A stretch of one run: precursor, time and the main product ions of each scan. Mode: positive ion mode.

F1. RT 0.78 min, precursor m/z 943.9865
{"mzs": [943.9851,921.4525,866.3240,743.9812,600.8160,572.8458,529.9847,451.1072,422.9360,241.1047],
 "intensities": [100,29,31,46,27,27,33,38,24,35]}

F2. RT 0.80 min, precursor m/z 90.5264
{"mzs": [90.5236,88.9995,88.0235,84.7317,83.7963,81.5201,79.0164],
 "intensities": [34,41,79,13,39,37,100]}

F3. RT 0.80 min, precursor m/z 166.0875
{"mzs": [166.0893,154.9828,149.0668,148.9915,143.9933,134.0386,130.9619,125.9853,120.0786,103.0534],
 "intensities": [62,18,21,15,23,18,17,19,100,15]}

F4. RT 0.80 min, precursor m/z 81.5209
{"mzs": [79.0220],
 "intensities": [100]}

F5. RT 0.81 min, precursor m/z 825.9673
{"mzs": [825.9666,712.0369,706.0803,693.9118,575.9072,518.0208,421.4020,352.9538,299.9341,263.8935],
 "intensities": [100,38,34,38,38,37,35,34,33,28]}

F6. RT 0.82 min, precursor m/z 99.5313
{"mzs": [90.0162,81.0714,80.9929,77.9956],
 "intensities": [100,85,97,48]}

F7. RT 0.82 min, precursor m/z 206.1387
{"mzs": [206.1417,188.1315,188.0702,186.9580,175.0343,170.1192,161.9698,146.0582,144.0028,128.9472],
 "intensities": [100,24,27,21,24,20,17,20,22,17]}

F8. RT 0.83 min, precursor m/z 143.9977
{"mzs": [131.0484,127.0760,126.0595,125.9867,122.0166,116.9740,107.0925,102.9685,97.0265,84.9636],
 "intensities": [64,86,59,68,100,86,64,69,59,46]}

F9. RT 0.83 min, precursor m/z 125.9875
{"mzs": [123.0278,110.9764,109.0705,108.9894,106.0221,102.9746,84.9623,81.0678,79.0202,78.9936],
 "intensities": [67,31,56,37,13,56,100,57,62,40]}

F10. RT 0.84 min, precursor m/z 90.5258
{"mzs": [90.5230,88.5269,88.0211,79.3159,79.0163],
 "intensities": [42,34,100,8,60]}

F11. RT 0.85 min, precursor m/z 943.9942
{"mzs": [943.9963,735.9510,734.0572,609.0186,575.0092,567.0054,516.8253,514.8680,488.4019,436.0797],
 "intensities": [100,18,20,16,19,19,17,22,17,17]}

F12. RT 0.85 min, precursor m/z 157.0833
{"mzs": [157.0846,142.9777,139.9619,133.9739,130.9892,125.0003,123.0808,115.0467,112.0841,97.0265],
 "intensities": [100,38,42,44,41,41,50,44,37,41]}

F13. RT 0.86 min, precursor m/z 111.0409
{"mzs": [100.0307,99.8958,98.9255,97.0293,90.0068,88.0090,87.0055,79.0202],
 "intensities": [75,8,48,100,72,67,86,59]}

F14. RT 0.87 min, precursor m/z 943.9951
{"mzs": [943.9949,781.7234,769.9824,684.7305,652.9957,643.0103,636.5518,620.5258,596.8358,471.1486],
 "intensities": [100,23,20,25,33,27,26,23,22,25]}

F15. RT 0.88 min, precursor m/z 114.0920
{"mzs": [114.0917,95.0255,95.0100],
 "intensities": [100,33,27]}

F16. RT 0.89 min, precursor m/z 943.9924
{"mzs": [943.9887,696.9651,695.8622,689.6811,679.5321,509.9391,501.1729,500.8968,384.1069,181.0863],
 "intensities": [100,37,23,32,25,24,23,27,32,29]}

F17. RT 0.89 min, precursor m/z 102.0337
{"mzs": [100.0350,97.0294,91.0235,89.0210,88.0246,84.9585,80.0122,79.0891,79.0198],
 "intensities": [54,62,54,44,100,33,58,40,50]}

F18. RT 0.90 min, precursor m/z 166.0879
{"mzs": [166.0912,155.0395,145.0530,120.0819,116.9954,109.0662,106.0671,93.0742,84.9607,81.0677],
 "intensities": [100,67,73,80,64,69,74,70,65,73]}

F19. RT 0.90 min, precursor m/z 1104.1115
{"mzs": [906.9297,881.9258,754.0773,607.9821,185.0825,184.1118,183.0977,183.0628,182.0867,181.0863],
 "intensities": [15,20,17,16,17,16,100,19,17,15]}

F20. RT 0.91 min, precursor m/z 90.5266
{"mzs": [88.0233,80.0158,79.0177,75.0103],
 "intensities": [100,17,47,17]}

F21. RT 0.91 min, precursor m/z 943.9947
{"mzs": [943.9911,731.7615,717.8203,538.0547,536.5831,535.4449,507.4884,431.8507,397.8880,249.1617],
 "intensities": [100,16,15,17,21,14,14,18,15,22]}

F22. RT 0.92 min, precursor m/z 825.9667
{"mzs": [825.9618,596.4564,581.9351,568.0481,543.9660,516.0109,438.9936,360.8979,252.9299,175.9887],
 "intensities": [100,13,16,19,13,17,17,17,15,12]}

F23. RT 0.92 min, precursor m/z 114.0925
{"mzs": [114.0918,97.0049,87.0611,86.0613],
 "intensities": [100,23,14,5]}

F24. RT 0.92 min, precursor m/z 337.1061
{"mzs": [337.1030,335.0413,311.0681,310.0089,305.0426,294.9226,275.2706,273.0932,223.0556,151.1000],
 "intensities": [100,26,24,24,24,29,25,24,32,29]}

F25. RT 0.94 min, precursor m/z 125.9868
{"mzs": [125.9857,115.0341,99.0859,98.0308,96.9932,96.0117,84.9580,84.0442,83.0491],
 "intensities": [32,39,37,41,20,18,100,25,34]}

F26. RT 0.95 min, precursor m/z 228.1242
{"mzs": [216.0727,206.9672,186.9592,183.0091,169.0540,165.1130,163.9693,163.1446,145.9243,119.9480],
 "intensities": [59,65,100,57,90,61,59,56,58,57]}

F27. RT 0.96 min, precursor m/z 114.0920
{"mzs": [114.0930,110.9680,106.0262,102.9846,97.0657,86.0571],
 "intensities": [100,16,25,22,15,49]}

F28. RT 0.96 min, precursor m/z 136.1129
{"mzs": [136.1113,117.9770,85.9450],
 "intensities": [100,19,20]}

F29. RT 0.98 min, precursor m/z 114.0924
{"mzs": [114.0920,88.9506,85.0653],
 "intensities": [100,16,23]}

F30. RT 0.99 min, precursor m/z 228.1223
{"mzs": [228.1196,186.9518,186.1427,186.1237,163.9208,154.1339,117.0751,109.0995,105.0325,99.0403],
 "intensities": [97,100,40,42,40,40,45,42,39,40]}

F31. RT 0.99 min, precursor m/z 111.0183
{"mzs": [101.0094,100.0092,99.0343,99.0145,98.8977,97.0254,96.0077,88.0052,87.0017,79.0176],
 "intensities": [81,87,33,85,64,76,100,74,78,81]}

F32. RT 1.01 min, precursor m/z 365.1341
{"mzs": [365.1352,319.0658,317.1773,268.0900,245.0696,243.0983,217.0098,182.8933,137.0622,109.0974],
 "intensities": [100,29,32,43,30,36,36,28,31,29]}

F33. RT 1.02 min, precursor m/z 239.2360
{"mzs": [221.0745,209.9555,205.9834,200.0569,198.9563,175.0527,163.0767,137.1367,134.1029,125.0581],
 "intensities": [38,46,43,48,50,39,100,45,37,36]}

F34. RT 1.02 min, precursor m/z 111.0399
{"mzs": [98.0071,97.0298,92.9763,91.0221,88.0668,88.0257,87.0036,79.9980,79.0166,78.9989],
 "intensities": [59,100,62,39,30,74,58,71,64,83]}

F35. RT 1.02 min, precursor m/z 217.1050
{"mzs": [201.0687,200.1047,198.0744,183.1113,171.0888,170.0543,159.9749,131.0164,131.0005,95.0818],
 "intensities": [89,52,89,77,82,57,66,86,100,82]}

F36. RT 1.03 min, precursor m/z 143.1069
{"mzs": [143.1093,125.9889,125.0975,110.0244,109.9597,107.0903,97.9716,85.0120,84.9586,83.0853],
 "intensities": [81,60,100,36,16,29,37,6,80,46]}

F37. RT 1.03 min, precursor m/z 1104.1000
{"mzs": [1006.0042,855.4133,568.8829,376.9093,373.2246,203.0205,185.0457,183.1382,183.0987,181.0884],
 "intensities": [29,23,23,33,26,26,56,34,100,28]}

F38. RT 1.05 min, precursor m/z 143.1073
{"mzs": [143.1041,126.1495,125.9845,125.0954,124.9890,107.0862,98.1056,97.9657,97.0989,83.0545],
 "intensities": [100,6,58,37,19,21,25,8,21,32]}

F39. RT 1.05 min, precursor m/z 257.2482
{"mzs": [257.2483,223.0971,217.0653,213.0117,202.0236,198.0435,145.1273,117.1181,111.1136,86.0630],
 "intensities": [100,54,61,54,50,61,53,49,53,56]}

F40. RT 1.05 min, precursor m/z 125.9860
{"mzs": [109.0641,106.9791,102.0294,99.0818,93.9865,84.9592],
 "intensities": [24,40,38,27,32,100]}

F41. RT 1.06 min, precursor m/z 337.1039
{"mzs": [335.1696,326.0210,283.1182,262.9401,262.1146,207.0930,195.0970,183.0924,151.0901,146.0566],
 "intensities": [89,100,97,81,69,88,70,75,64,67]}

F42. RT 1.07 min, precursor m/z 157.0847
{"mzs": [157.0842,146.0639,144.9620,141.0872,134.9778,130.1205,113.0426,112.0756,112.0503,99.0522],
 "intensities": [100,35,32,42,42,42,43,47,30,34]}

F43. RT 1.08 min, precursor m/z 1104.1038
{"mzs": [943.9831,781.9125,733.7496,716.6798,625.3688,530.5609,185.0378,184.1008,183.0986,182.0835],
 "intensities": [23,18,20,17,18,16,17,29,100,18]}

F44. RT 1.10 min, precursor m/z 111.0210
{"mzs": [106.0488,106.0119,100.0829,97.0226,88.0239,88.0034,86.1186,79.0998,79.0602],
 "intensities": [57,48,35,66,100,42,31,26,21]}

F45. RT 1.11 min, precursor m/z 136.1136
{"mzs": [117.9662,115.0213],
 "intensities": [65,100]}

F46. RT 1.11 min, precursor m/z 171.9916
{"mzs": [155.0620,153.0893,150.0129,146.0063,143.9980,136.0599,132.0034,125.0627,114.0947,113.0872],
 "intensities": [25,49,100,27,33,37,29,37,36,39]}

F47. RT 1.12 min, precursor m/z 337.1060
{"mzs": [337.1060,333.0516,329.1623,308.1022,288.0253,241.1195,221.0775,213.0205,194.0838,191.0816],
 "intensities": [100,27,26,24,33,28,24,26,28,26]}

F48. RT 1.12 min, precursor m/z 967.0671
{"mzs": [923.0240,922.0029,898.7854,852.8489,677.9873,513.7079,292.8210,265.1458,249.9068,129.0488],
 "intensities": [23,100,21,22,29,26,23,22,29,22]}

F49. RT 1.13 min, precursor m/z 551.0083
{"mzs": [545.9778,539.5126,536.9797,534.5750,526.9860,382.9534,337.0991,306.0515,256.9625,221.9691],
 "intensities": [63,55,63,69,60,51,100,60,52,58]}

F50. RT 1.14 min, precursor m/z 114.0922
{"mzs": [114.0908,104.0253,78.9865],
 "intensities": [100,15,12]}

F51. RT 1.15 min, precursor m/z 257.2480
{"mzs": [257.2501,233.0632,215.2015,197.0840,179.0699,177.0568,163.0721,153.0584,137.0224,123.1270],
 "intensities": [100,46,47,53,48,49,47,56,47,53]}

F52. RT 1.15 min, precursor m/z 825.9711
{"mzs": [825.9626,695.9617,549.9418,453.0140,360.8750,337.0914,261.0395,245.8863,227.9297,203.0233],
 "intensities": [100,24,31,23,23,23,31,37,22,25]}

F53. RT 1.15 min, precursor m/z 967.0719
{"mzs": [924.0150,923.0035,922.0247,921.9859,685.6049,553.6070,440.0196,379.0489,352.9605,342.9300],
 "intensities": [27,32,56,100,24,22,22,18,18,18]}

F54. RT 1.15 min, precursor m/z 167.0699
{"mzs": [162.0076,151.9892,146.0397,144.0026,125.9865,115.9965,113.9649,107.0841,102.9744,84.9606],
 "intensities": [55,47,52,48,100,40,28,29,45,80]}

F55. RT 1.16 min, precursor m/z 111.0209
{"mzs": [101.0127,100.0032,99.0363,99.0145,97.0264,88.0238,88.0014,79.0183],
 "intensities": [100,62,24,47,13,65,69,96]}

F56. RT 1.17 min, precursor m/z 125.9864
{"mzs": [115.0319,99.0819,99.0462,97.9914,84.9600,83.0491],
 "intensities": [35,39,47,10,100,31]}

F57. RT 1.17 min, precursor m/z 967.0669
{"mzs": [924.1257,923.0129,922.0086,790.0359,655.9993,454.8885,443.9948,404.9856,391.9357,266.0247],
 "intensities": [18,25,100,20,21,19,17,17,22,17]}

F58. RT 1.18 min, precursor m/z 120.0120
{"mzs": [120.0119,109.0371,102.9765,101.9672,101.9511,101.0148,100.0152,99.9992,91.0311,84.9625],
 "intensities": [100,22,16,15,17,8,20,15,28,21]}

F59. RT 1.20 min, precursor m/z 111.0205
{"mzs": [102.0295,100.1247,97.1226,97.0304,90.9381,88.0258,87.0055,79.0591,79.0147],
 "intensities": [84,16,15,56,15,100,80,10,89]}

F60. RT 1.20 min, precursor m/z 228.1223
{"mzs": [199.0757,195.1444,187.9583,186.9581,181.9498,166.1118,163.9387,151.1074,151.0389,137.0226],
 "intensities": [79,72,71,63,72,73,100,68,61,73]}

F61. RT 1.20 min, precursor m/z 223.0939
{"mzs": [223.0950,210.0133,209.0539,205.1160,205.0790,201.1422,184.9852,159.9678,141.9609,137.9631],
 "intensities": [100,27,37,26,30,27,25,29,51,36]}

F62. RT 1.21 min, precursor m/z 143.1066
{"mzs": [125.9857,125.0946,125.0648,124.0475,119.9785,115.9761,107.0883,97.1016,84.9561,83.0872],
 "intensities": [33,47,47,40,37,43,35,100,48,52]}

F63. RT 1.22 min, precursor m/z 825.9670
{"mzs": [825.9677,695.9412,624.4482,544.9412,432.4878,355.9057,344.9048,283.9059,250.9114,183.1060],
 "intensities": [100,25,20,24,21,20,20,20,23,20]}

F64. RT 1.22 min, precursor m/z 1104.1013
{"mzs": [1041.9216,944.0381,892.1093,731.9446,705.4449,560.5406,285.9888,183.0997,183.0623,182.9552],
 "intensities": [14,22,12,11,11,13,14,100,13,14]}

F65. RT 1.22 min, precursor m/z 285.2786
{"mzs": [285.2747,266.1416,258.0195,221.1218,181.1024,179.0780,170.0309,157.0807,157.0259,102.0938],
 "intensities": [100,39,35,38,54,44,44,39,43,48]}

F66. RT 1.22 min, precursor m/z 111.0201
{"mzs": [109.0226,100.0490,100.0092,98.9967,97.0284,88.0235,88.0052,87.0073,79.0166],
 "intensities": [37,46,29,38,52,100,51,51,51]}

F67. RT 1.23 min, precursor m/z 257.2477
{"mzs": [257.2509,239.1980,216.0199,197.9176,197.1121,185.0041,176.9325,175.1054,131.9780,90.0634],
 "intensities": [100,52,31,30,33,33,27,30,35,33]}

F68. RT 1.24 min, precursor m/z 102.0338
{"mzs": [100.0342,99.8679,97.0284,91.0216,88.0224,84.9589,79.0182],
 "intensities": [13,3,15,15,59,13,100]}

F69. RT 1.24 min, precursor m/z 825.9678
{"mzs": [825.9709,695.9464,678.0027,674.0131,633.5424,620.8329,583.9773,503.2872,336.8798,245.8889],
 "intensities": [100,15,17,23,17,21,17,16,15,29]}

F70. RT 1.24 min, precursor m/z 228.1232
{"mzs": [228.1222,212.1384,208.1111,204.9621,163.9692,163.9401,141.0943,125.0247,98.9829,85.0653],
 "intensities": [100,21,24,22,25,18,25,30,20,19]}

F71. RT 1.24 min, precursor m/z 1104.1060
{"mzs": [944.9827,922.9911,731.2986,614.9557,557.0357,547.4435,544.5928,185.0447,183.0990,183.0548],
 "intensities": [32,24,19,16,19,21,20,16,100,18]}

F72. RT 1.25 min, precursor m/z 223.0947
{"mzs": [223.0972,205.1131,204.1025,200.0681,187.0399,183.0656,159.9674,141.9585,115.9944,85.0268],
 "intensities": [100,39,44,35,36,37,36,39,43,37]}

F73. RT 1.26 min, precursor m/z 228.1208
{"mzs": [228.1228,186.9544,184.0768,167.0699,167.0236,145.9389,127.1096,119.9763,118.9691,85.0984],
 "intensities": [100,45,40,44,41,41,41,41,43,43]}

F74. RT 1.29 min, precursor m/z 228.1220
{"mzs": [228.1196,211.0990,209.1529,183.0117,163.9462,153.0880,137.0295,121.0665,118.9669,101.9652],
 "intensities": [100,43,77,42,42,48,43,44,41,40]}

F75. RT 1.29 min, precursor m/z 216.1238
{"mzs": [199.0616,194.1170,175.9966,175.0395,170.9248,144.9643,135.1050,117.0945,99.0462,97.1009],
 "intensities": [73,95,73,87,82,85,88,97,90,100]}

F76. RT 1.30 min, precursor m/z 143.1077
{"mzs": [143.1068,131.0027,125.9840,119.0407,118.0461,117.9813,114.9550,107.0853,97.1107,84.9595],
 "intensities": [100,34,31,34,35,27,29,29,29,62]}

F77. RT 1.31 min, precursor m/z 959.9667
{"mzs": [959.9730,922.0116,754.3232,634.9456,622.4354,598.7817,536.4353,505.7546,308.0182,272.9409],
 "intensities": [100,35,27,27,27,27,28,33,35,35]}

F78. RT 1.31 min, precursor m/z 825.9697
{"mzs": [825.9675,794.0069,682.0194,623.4686,594.0720,581.9464,557.5101,533.5536,451.9075,267.8846],
 "intensities": [100,20,26,21,20,32,22,26,21,20]}

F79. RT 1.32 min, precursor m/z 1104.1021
{"mzs": [943.9925,922.0102,917.9491,819.0616,818.3498,703.9759,519.5475,184.1038,183.0999,181.0814],
 "intensities": [17,18,11,12,14,16,13,24,100,11]}

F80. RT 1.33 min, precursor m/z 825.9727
{"mzs": [693.9683,494.0564,472.9081,443.0098,297.1105,264.8865,263.8999,256.9655,234.9661,230.8899],
 "intensities": [100,70,53,78,54,72,53,55,64,57]}

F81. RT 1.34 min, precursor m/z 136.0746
{"mzs": [136.0751,126.0415,115.0276,105.0386],
 "intensities": [72,99,90,100]}

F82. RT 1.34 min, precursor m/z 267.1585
{"mzs": [267.1564,265.1846,223.1209,221.0360,207.0873,198.9156,185.0311,148.0719,141.1628,98.9848],
 "intensities": [100,33,22,27,33,25,29,24,22,24]}

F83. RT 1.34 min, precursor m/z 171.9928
{"mzs": [155.1103,155.0742,153.0855,136.9876,126.9660,125.9856,125.0113,114.0890,113.0701,89.1252],
 "intensities": [100,41,41,48,42,67,45,48,48,58]}

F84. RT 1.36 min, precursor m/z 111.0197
{"mzs": [100.0072,97.0105,88.0219,79.0272,79.0148,78.9989],
 "intensities": [46,45,100,29,46,40]}

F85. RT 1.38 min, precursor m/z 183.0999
{"mzs": [183.0987,179.9873,166.1015,141.9580,138.0168,125.0559,123.0785,116.9761,97.9652,95.0879],
 "intensities": [100,15,15,24,15,16,13,15,27,14]}

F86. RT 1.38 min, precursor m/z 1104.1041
{"mzs": [944.9926,944.0045,685.9233,639.5930,565.9440,185.0756,184.0983,183.1544,183.0992,181.0897],
 "intensities": [14,9,9,11,9,9,17,8,100,18]}

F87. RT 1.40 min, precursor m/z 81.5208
{"mzs": [79.0201],
 "intensities": [100]}

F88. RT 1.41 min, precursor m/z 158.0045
{"mzs": [149.0544,141.0931,140.9525,139.0780,116.9739,114.0903,106.9915,100.9308,99.0819,95.0798],
 "intensities": [79,92,67,67,77,64,76,70,99,100]}

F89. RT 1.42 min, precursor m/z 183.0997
{"mzs": [183.0984,166.0886,159.9724,141.9603,137.0971,127.9738,125.0603,123.0365,99.0403,97.9700],
 "intensities": [100,9,23,28,11,10,9,9,10,18]}

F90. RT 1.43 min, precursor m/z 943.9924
{"mzs": [943.9870,792.0510,777.9493,772.4580,455.8951,411.8633,402.9576,352.2282,350.0764,268.1617],
 "intensities": [100,15,17,25,12,14,15,17,19,17]}

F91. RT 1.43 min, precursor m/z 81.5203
{"mzs": [79.0203],
 "intensities": [100]}

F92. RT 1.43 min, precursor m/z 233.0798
{"mzs": [233.0764,217.2062,213.9830,209.9930,204.9050,201.0461,192.0374,171.0341,148.0550,86.0945],
 "intensities": [100,25,27,18,24,24,31,19,33,23]}

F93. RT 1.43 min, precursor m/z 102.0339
{"mzs": [99.0284,97.0294,91.0292,88.9693,88.0238,84.9611,79.0199],
 "intensities": [36,35,34,10,100,40,41]}

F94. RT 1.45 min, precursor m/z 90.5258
{"mzs": [88.0248,83.8800,80.0158,79.0163],
 "intensities": [100,31,37,41]}

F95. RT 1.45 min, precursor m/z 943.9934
{"mzs": [943.9886,839.8738,707.0210,677.9613,565.9582,482.4558,479.5009,440.9263,395.9095,205.0361],
 "intensities": [100,21,25,23,21,35,34,29,24,26]}

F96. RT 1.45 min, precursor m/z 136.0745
{"mzs": [136.0712,118.0916,90.0615],
 "intensities": [78,78,100]}

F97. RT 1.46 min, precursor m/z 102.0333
{"mzs": [100.0331,97.0287,93.8670,91.0247,88.0227,84.9625,79.0163],
 "intensities": [33,32,14,40,100,23,76]}

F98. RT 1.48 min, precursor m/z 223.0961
{"mzs": [223.0975,205.0960,198.9605,188.0974,182.9848,163.9514,143.1085,135.0888,114.0882,107.0512],
 "intensities": [100,36,35,48,36,37,42,41,54,36]}

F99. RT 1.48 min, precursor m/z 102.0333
{"mzs": [100.0309,97.0303,91.0235,88.0241,84.9584,79.0169],
 "intensities": [44,29,12,100,64,82]}

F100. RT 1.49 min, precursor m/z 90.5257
{"mzs": [88.0612,88.0233,79.0325,79.0174],
 "intensities": [20,100,13,86]}

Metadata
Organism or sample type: Homo sapiens
Instrument: maXis
Extract: ethanol-water (1:1)
Method: maXis Impact, ESI positive
Material: phone surface swab
Time: 4 months after first collection (Time2)
Data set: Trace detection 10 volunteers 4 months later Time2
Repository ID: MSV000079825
